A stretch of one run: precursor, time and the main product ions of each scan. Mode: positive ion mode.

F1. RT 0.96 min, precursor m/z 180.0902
m/e	RA (%)
97.022	3
97.969	4
107.086	3
118.042	4
127.048	4
143.108	7
144.060	7
159.031	3
159.060	3
164.138	4
170.078	3
171.085	100
173.047	4
180.090	57

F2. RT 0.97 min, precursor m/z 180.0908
m/e	RA (%)
107.084	3
118.047	6
124.050	6
125.095	9
127.050	4
143.105	6
144.060	10
160.033	3
162.081	4
170.073	5
171.053	4
171.086	96
171.206	4
180.090	100

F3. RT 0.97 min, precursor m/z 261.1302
m/e	RA (%)
125.091	7
131.021	5
143.106	19
162.081	4
168.032	5
171.085	50
180.061	7
180.090	100
181.051	5
181.093	8
199.062	6
200.069	6
217.074	12
261.128	77

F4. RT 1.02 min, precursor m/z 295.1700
m/e	RA (%)
86.096	33
118.999	7
129.103	5
149.059	7
183.098	100
184.101	10
197.011	9
199.077	8
210.094	7
276.113	6
277.118	6
277.151	6
278.215	5
279.117	6

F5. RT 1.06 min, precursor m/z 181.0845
m/e	RA (%)
83.088	64
105.032	87
113.966	79
123.049	45
124.046	52
131.974	61
133.074	46
134.937	54
135.082	61
159.968	66
165.053	46
167.061	91
171.083	100
177.053	66

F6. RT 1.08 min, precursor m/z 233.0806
m/e	RA (%)
83.049	4
105.033	25
121.112	5
125.096	4
143.115	5
156.013	5
160.056	6
161.049	4
173.086	6
194.999	4
215.019	12
215.157	5
231.111	5
233.077	100

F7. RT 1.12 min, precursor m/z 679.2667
m/e	RA (%)
197.026	3
233.084	3
267.919	3
331.181	3
337.101	56
338.107	19
365.071	4
365.134	100
366.136	17
382.800	3
404.133	3
429.945	3
440.962	3
460.540	3

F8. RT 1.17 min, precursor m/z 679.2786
m/e	RA (%)
141.087	2
265.043	3
337.104	50
338.109	18
339.107	3
357.118	3
361.828	3
365.136	100
366.138	18
367.140	3
399.097	3
403.120	3
416.008	3
586.981	3

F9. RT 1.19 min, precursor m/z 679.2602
m/e	RA (%)
256.745	3
277.880	2
337.104	62
338.113	13
343.993	2
344.977	2
365.075	3
365.135	100
366.139	20
367.129	3
388.982	3
489.029	3
510.133	2
601.674	2

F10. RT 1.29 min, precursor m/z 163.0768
m/e	RA (%)
105.033	37
125.967	6
139.055	16
139.981	5
145.088	8
145.930	5
153.035	10
163.075	100

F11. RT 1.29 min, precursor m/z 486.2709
m/e	RA (%)
127.087	47
129.101	7
155.081	58
173.079	6
244.133	9
252.135	19
253.140	5
283.179	12
349.188	7
360.711	6
409.233	28
409.729	24
410.227	9
486.270	100

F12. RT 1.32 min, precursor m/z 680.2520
m/e	RA (%)
84.048	2
126.056	3
337.104	64
338.008	2
338.105	8
339.120	3
365.134	100
365.281	2
366.140	27
432.956	3
506.174	2
522.020	2
570.980	2
610.144	2

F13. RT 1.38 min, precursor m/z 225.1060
m/e	RA (%)
90.970	6
105.038	10
111.054	10
121.098	8
132.955	7
136.942	7
141.959	6
149.055	12
154.947	7
160.968	8
184.989	7
197.129	6
212.988	8
225.109	100

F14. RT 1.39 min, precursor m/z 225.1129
m/e	RA (%)
77.038	4
99.046	4
117.979	5
140.998	4
159.970	14
176.999	4
179.087	5
180.139	5
196.005	5
197.073	5
203.014	4
207.139	7
215.024	6
225.109	100

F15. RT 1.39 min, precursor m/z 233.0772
m/e	RA (%)
99.044	5
105.034	15
117.000	6
132.095	4
145.022	6
158.123	5
197.015	7
201.929	6
206.077	6
209.066	13
209.225	5
215.022	4
228.963	5
233.076	100

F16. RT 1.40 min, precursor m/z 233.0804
m/e	RA (%)
95.086	5
98.975	5
105.034	18
125.026	5
158.928	4
179.000	9
186.930	4
197.014	4
198.074	4
204.998	5
209.062	11
215.015	5
222.986	4
233.079	100

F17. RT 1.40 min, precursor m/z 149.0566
m/e	RA (%)
77.039	5
95.049	2
102.963	2
105.035	29
111.021	2
115.006	2
125.031	2
125.962	1
129.999	2
139.051	2
149.059	100

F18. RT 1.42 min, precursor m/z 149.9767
m/e	RA (%)
77.034	6
84.959	8
86.973	7
94.971	8
105.037	54
108.077	6
116.030	9
131.981	8
139.981	15
146.040	7
149.977	100

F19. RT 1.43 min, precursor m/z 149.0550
m/e	RA (%)
77.041	4
102.969	2
105.034	14
106.035	1
122.032	1
130.956	1
131.088	1
149.058	100

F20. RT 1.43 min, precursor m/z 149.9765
m/e	RA (%)
82.016	6
99.004	11
104.014	7
105.034	84
105.065	5
106.036	21
121.063	4
147.047	9
149.976	100

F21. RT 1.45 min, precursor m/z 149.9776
m/e	RA (%)
99.043	7
102.939	7
104.948	5
105.034	40
106.035	14
108.990	5
119.062	6
119.936	5
122.019	9
122.985	7
126.041	8
127.018	6
138.052	6
149.977	100

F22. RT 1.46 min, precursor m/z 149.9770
m/e	RA (%)
89.060	3
105.032	49
105.077	4
106.038	6
106.092	5
126.041	3
126.972	4
127.050	5
129.022	3
132.006	6
134.955	7
135.049	4
135.961	5
149.977	100

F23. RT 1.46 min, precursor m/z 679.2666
m/e	RA (%)
265.062	3
337.101	65
338.107	20
339.113	5
364.784	3
365.089	6
365.135	100
366.137	20
367.122	5
409.075	3
492.922	3
551.035	3
572.069	3
581.949	2

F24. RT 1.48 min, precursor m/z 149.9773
m/e	RA (%)
77.040	8
103.042	5
104.005	4
105.033	63
106.030	6
117.983	9
122.015	6
129.103	7
132.004	5
132.961	6
143.046	8
149.977	100

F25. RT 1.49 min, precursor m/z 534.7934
m/e	RA (%)
127.085	6
155.081	11
184.139	5
195.107	4
220.162	5
222.882	4
316.100	5
337.105	100
338.105	20
410.223	5
457.723	8
457.761	5
458.255	7
534.787	13

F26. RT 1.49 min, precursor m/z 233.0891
m/e	RA (%)
105.032	91
106.035	67
121.099	26
139.073	30
167.072	34
169.019	37
173.066	34
188.983	37
191.067	46
191.092	34
197.011	88
200.063	37
215.027	100
223.949	41

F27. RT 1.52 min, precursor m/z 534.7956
m/e	RA (%)
127.090	4
155.081	8
167.123	4
225.103	3
335.062	5
337.040	3
337.104	100
337.169	3
338.109	13
339.106	3
417.078	4
457.769	4
509.501	4
534.790	15

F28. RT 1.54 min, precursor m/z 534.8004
m/e	RA (%)
127.085	4
149.054	3
155.088	3
186.123	5
244.123	4
252.135	4
337.105	100
338.108	13
380.228	5
402.101	3
429.257	3
457.756	14
458.259	6
534.803	27

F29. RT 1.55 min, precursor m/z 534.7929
m/e	RA (%)
127.087	8
155.082	10
223.095	8
252.132	7
337.105	100
338.113	11
349.181	5
365.140	5
380.224	5
434.041	4
457.760	14
458.262	6
465.554	4
534.799	41

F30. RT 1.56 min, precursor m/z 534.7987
m/e	RA (%)
127.086	8
149.060	5
155.083	8
225.118	2
244.125	2
312.182	2
337.056	4
337.105	100
338.103	7
360.696	2
392.677	2
457.755	8
458.255	4
534.794	19

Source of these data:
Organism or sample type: Homo sapiens
MS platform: maXis
Run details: material: feces
Study: Danone fermentation study
Accession: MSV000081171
